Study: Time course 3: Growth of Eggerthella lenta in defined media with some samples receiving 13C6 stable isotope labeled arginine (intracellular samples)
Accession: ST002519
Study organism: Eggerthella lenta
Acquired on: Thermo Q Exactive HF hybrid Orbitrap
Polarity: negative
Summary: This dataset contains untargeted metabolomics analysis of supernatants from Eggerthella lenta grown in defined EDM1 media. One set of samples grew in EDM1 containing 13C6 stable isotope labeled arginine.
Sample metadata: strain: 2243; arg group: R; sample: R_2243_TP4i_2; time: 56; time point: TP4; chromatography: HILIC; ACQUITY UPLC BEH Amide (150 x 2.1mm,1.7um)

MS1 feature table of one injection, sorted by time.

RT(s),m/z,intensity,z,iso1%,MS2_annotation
63,228.9698,2.7e5,-,-,
63,224.9090,2.6e5,-,-,
63,299.2595,2.5e5,1,22,
63,233.9304,2.4e5,-,-,
63,129.9364,2.1e5,-,-,
63,212.0753,5.5e6,1,11,
63,138.0198,6.5e5,-,-,
63,248.9221,6.4e5,-,-,
63,132.8679,4.5e5,-,-,
63,134.8652,3.3e5,-,-,
63,229.9374,3.1e5,-,-,
63,164.0718,2.5e5,1,9,
63,68.9958,2.3e5,-,-,
64,253.1449,2.5e5,-,-,
64,144.0456,8.2e5,-,-,
64,162.9825,6.5e5,-,-,
64,118.9926,3.9e5,-,-,
65,293.1762,9.9e5,1,20,
65,121.0296,6.5e5,-,-,
65,214.8802,5.4e5,-,-,
65,309.1711,5.3e5,1,20,C17H25O5-
65,241.8992,4.5e5,-,-,
65,356.1719,2.6e5,-,-,
65,187.8611,2.4e5,-,-,
65,193.0871,2.3e5,-,-,
67,339.2656,7.7e5,-,-,
67,116.0354,6.7e5,-,-,
67,731.5329,2.2e5,-,-,
67,91.0038,3.0e6,-,-,
67,339.2002,2.1e6,1,21,
67,235.9263,1.7e6,1,5,
67,299.9194,1.6e6,1,12,
67,178.8805,1.3e6,-,-,
67,325.1847,1.3e6,1,20,
67,311.1690,6.2e5,1,17,
67,180.8790,5.4e5,-,-,
67,186.9038,4.7e5,-,-,
67,265.1483,3.1e5,-,-,
68,112.9856,9.6e7,1,2,
68,226.9787,3.7e6,1,5,
